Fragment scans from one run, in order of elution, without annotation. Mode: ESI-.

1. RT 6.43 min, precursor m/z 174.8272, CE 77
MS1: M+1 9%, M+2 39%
174.8286 100
59.0140 3
68.9162 3
69.4662 3
46.3145 2
111.3504 2

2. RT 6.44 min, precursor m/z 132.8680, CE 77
132.8681 100
132.8416 1
132.8887 1

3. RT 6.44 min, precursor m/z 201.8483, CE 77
61.9885 100
59.0139 16
45.9936 5
63.9927 3
66.9284 2
187.2170 2
94.0564 2

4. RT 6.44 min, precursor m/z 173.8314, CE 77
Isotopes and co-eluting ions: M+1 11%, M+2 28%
173.8315 100
61.9884 14
86.2893 11
45.0592 10

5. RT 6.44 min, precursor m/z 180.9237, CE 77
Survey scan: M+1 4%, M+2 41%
83.0252 100
180.9238 30
112.9228 18
61.7636 11
44.3148 10
42.2730 10

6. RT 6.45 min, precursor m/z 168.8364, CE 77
168.8365 100
63.0325 1
81.9674 1
79.0121 1

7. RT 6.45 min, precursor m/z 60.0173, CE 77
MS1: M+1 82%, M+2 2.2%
60.0173 100
59.0139 1

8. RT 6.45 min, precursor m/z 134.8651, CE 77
134.8656 100
134.8925 4
134.9072 1

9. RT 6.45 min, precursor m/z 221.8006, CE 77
123.9022 100
221.8009 14

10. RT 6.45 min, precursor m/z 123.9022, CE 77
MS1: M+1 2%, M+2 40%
123.9022 100
61.2683 3
106.7672 2
72.3085 2
58.5384 2

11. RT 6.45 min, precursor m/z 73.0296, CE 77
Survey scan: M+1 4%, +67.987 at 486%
73.0296 100
60.5094 5

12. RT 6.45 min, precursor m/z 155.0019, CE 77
51.6875 100
92.6049 76
42.4529 70
103.2478 66

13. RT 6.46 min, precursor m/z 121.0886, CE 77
121.0887 100
100.9841 7

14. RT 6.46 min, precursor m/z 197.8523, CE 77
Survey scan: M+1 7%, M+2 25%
61.9884 100
197.8524 5
45.9934 3

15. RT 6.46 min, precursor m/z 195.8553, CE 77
61.9884 100
45.9935 4
195.8555 3

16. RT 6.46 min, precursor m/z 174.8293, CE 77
174.8285 100
74.9152 3
79.0284 3
95.9139 2

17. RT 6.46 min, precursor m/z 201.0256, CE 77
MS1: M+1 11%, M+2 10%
59.0139 100
61.9884 21
157.0362 7
201.0260 4
147.8883 2

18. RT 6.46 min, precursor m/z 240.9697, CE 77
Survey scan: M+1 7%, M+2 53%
59.0139 100
94.0440 4
94.0559 3

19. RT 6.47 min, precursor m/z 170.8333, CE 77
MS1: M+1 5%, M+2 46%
170.8334 100
116.1289 1
82.0307 1
88.0217 1
152.8476 1

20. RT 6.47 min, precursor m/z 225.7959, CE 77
125.8999 100
123.9021 27
127.8974 22
225.7961 19
61.9887 3

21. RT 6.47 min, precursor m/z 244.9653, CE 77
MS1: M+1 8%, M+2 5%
59.0139 100
89.1835 12
111.6872 12
127.2539 11
69.8090 10
55.5242 10
71.8290 10
57.0876 10
139.4473 9

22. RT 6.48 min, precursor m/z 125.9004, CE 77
125.8999 100
54.9310 3
48.3891 3
58.1546 3
111.6970 3
52.7072 3
55.9912 3
96.7000 3

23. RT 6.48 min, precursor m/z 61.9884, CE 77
61.9885 100
45.9935 6

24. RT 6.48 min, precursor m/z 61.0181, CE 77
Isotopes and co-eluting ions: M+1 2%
61.0181 100
40.9864 1

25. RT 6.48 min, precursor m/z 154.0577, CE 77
47.9995 100
154.0579 4

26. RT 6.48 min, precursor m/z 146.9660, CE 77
61.9885 100
45.9936 4

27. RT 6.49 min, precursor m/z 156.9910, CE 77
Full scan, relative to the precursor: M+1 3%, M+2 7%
59.0138 100
112.9227 13
71.0780 7

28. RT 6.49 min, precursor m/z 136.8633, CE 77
136.8629 100
59.0139 2

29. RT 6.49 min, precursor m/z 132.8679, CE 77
132.8681 100
132.8415 1
132.8334 1

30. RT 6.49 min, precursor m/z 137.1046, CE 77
137.1046 100
50.9314 2
93.0346 2
41.9985 2
57.9970 2
80.8758 2
43.0650 1

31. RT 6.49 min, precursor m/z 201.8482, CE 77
61.9884 100
59.0139 12
45.9936 3
63.9928 2

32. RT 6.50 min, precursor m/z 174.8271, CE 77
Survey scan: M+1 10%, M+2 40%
174.8287 100
94.8239 2
54.6565 2
48.6746 2
49.3590 2
50.8202 2

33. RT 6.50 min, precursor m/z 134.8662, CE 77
134.8656 100
134.8934 5

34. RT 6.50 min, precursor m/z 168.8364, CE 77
168.8365 100

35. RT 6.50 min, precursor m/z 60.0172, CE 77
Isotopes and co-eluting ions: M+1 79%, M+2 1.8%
60.0173 100

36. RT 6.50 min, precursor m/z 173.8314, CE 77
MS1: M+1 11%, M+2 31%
173.8316 100
61.9886 35
62.8071 18
50.5301 17
61.7489 17
42.8273 16
40.4970 16
70.4451 16
73.4654 16

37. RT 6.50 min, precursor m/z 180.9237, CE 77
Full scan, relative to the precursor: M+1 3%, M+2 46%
83.0252 100
180.9244 14
41.0146 13
112.9228 10
66.0808 7

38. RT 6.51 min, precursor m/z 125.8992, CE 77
125.9000 100
64.5730 3
69.2102 3
63.1622 3

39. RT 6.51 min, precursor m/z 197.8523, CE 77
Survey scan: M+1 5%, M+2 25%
61.9884 100
197.8525 5
45.9935 4

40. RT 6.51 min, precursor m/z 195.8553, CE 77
61.9885 100
45.9935 4
195.8559 2

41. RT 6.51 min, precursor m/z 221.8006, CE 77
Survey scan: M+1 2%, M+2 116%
123.9022 100
221.8013 9

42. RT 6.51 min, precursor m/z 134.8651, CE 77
134.8655 100
134.8936 6
134.8373 1

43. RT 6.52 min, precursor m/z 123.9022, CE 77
123.9022 100
103.0754 2
94.0301 2
87.9858 2

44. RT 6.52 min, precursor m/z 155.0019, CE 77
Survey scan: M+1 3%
44.5203 100
102.4390 86
66.0099 83
48.8276 79

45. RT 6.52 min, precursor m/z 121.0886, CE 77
121.0886 100
62.7445 7
74.2331 7
79.2415 6
56.0641 6
100.4272 6

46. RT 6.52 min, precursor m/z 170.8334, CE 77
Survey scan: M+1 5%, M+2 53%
170.8334 100
89.0244 1
168.8992 1

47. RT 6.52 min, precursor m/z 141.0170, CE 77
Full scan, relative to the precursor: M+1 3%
59.0139 100

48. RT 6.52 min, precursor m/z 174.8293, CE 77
174.8286 100
109.8171 3
49.2633 3
50.2810 3
61.5174 3
50.2778 3
142.8532 2

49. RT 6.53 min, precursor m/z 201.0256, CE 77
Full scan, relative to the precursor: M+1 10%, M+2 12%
59.0139 100
61.9884 23
157.0365 7
201.0256 4
161.7962 2

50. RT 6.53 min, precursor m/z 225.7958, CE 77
125.8999 100
127.8972 27
123.9023 23
225.7966 17
61.9884 3
149.0528 3
83.1065 3
93.9065 3

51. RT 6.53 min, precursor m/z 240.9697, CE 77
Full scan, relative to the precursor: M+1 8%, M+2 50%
59.0139 100
192.1617 4
118.9554 4
93.9030 4
60.0162 4

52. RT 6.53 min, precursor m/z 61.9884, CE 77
61.9884 100
45.9935 6

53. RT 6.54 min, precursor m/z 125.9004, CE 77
125.9000 100
51.1365 3
43.2824 3
61.1780 3
121.6380 3

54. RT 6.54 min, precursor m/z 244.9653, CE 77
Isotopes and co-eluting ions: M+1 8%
59.0138 100
61.9885 12
52.9077 11
127.0266 10
87.9324 9

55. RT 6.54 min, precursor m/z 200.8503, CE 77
59.0139 100
61.9885 19
157.0362 8

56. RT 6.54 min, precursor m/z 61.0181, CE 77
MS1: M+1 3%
61.0181 100

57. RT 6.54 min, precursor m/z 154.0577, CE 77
47.9995 100
154.0578 4

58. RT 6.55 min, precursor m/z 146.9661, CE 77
61.9885 100
45.9936 4

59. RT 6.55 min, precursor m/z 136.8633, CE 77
136.8630 100
52.0719 2
78.0807 1

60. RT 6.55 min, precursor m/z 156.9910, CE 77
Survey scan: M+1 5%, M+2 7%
59.0139 100
112.9227 14
48.9477 6

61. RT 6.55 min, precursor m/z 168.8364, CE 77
168.8365 100
99.9115 1

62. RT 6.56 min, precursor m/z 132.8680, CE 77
132.8680 100
65.0911 1

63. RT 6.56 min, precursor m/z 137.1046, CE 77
137.1047 100
77.2556 3
97.1419 3
45.5056 3
71.7262 3
68.7112 3

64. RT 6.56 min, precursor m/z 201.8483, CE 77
61.9885 100
59.0139 14
45.9935 3
201.8495 3

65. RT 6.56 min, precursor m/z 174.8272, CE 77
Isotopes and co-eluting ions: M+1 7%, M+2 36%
174.8286 100
42.3782 3
59.0141 3
54.3669 3
56.1131 3
56.0932 2
160.9695 2
70.8478 2
47.6100 2

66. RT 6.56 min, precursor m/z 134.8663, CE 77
134.8656 100
99.9260 1

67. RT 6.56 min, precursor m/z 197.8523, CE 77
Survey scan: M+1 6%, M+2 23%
61.9884 100
197.8522 5
45.9935 4

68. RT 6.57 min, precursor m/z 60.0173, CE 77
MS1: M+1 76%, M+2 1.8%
60.0173 100

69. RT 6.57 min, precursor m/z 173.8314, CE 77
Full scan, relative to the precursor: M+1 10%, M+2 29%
173.8316 100
61.9886 35
88.1738 24
125.4563 21
59.5628 20
157.3119 18
52.2736 18
54.6000 17
116.6249 17

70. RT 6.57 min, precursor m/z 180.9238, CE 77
83.0252 100
180.9243 28
41.0146 19
112.9228 10
70.9861 9

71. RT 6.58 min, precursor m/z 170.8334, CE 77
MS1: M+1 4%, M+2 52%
170.8335 100
72.0129 1
101.0683 1
112.0166 1

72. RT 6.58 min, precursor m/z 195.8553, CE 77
61.9884 100
45.9935 4
195.8557 3

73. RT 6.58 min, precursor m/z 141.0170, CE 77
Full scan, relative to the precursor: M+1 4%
59.0139 100

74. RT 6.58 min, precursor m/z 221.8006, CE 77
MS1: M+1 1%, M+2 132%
123.9022 100
221.8011 13

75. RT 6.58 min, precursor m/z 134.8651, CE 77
134.8656 100
99.9257 1
62.9876 1
68.8825 1

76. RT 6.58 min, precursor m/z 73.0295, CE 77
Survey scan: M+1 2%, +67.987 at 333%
73.0296 100
46.0054 5

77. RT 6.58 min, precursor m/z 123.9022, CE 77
123.9022 100
67.9498 3
84.0581 2

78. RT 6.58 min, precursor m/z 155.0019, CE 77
71.0706 100
130.8621 90
74.0442 88
117.8831 88
75.9207 85
44.0103 82
137.0133 78
98.8817 77
44.0059 76
133.0768 75
53.9549 74
132.0894 74
89.9791 73
150.9937 71

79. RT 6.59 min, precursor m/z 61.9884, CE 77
61.9885 100
45.9935 7

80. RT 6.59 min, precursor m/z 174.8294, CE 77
174.8286 100
49.6076 2
158.6730 2
60.6971 2
75.5328 2
47.2040 2
59.3461 2

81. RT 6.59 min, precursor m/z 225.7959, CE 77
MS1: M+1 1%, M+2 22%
125.9000 100
127.8974 26
123.9024 24
225.7961 19
61.9888 3
129.0283 3
104.9703 2

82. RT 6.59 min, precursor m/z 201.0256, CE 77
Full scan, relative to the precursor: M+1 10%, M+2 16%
59.0139 100
61.9884 22
157.0361 6
201.0264 4
116.9930 3

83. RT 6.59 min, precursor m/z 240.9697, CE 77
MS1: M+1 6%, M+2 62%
59.0139 100
72.6235 7
131.6190 7
119.5970 6
188.5828 6

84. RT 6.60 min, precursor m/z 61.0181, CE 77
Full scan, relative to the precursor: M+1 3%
61.0182 100

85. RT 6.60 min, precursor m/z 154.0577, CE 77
47.9995 100
154.0587 3
57.4769 2

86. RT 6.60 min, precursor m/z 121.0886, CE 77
121.0887 100
58.1044 6
80.6816 6

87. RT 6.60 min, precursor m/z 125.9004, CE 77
125.8999 100
70.6352 4
54.9938 3
110.5311 3
96.7959 3
63.4348 3
92.0492 3
41.8759 3

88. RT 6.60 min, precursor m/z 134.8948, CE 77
134.8940 100
99.9257 12
102.1347 8
74.9216 8

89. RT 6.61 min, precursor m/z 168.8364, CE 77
168.8365 100

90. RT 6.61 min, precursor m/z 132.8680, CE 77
132.8681 100

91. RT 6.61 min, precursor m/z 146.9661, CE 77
61.9885 100
45.9935 4

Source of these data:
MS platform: Thermo Orbitrap Exploris 240
This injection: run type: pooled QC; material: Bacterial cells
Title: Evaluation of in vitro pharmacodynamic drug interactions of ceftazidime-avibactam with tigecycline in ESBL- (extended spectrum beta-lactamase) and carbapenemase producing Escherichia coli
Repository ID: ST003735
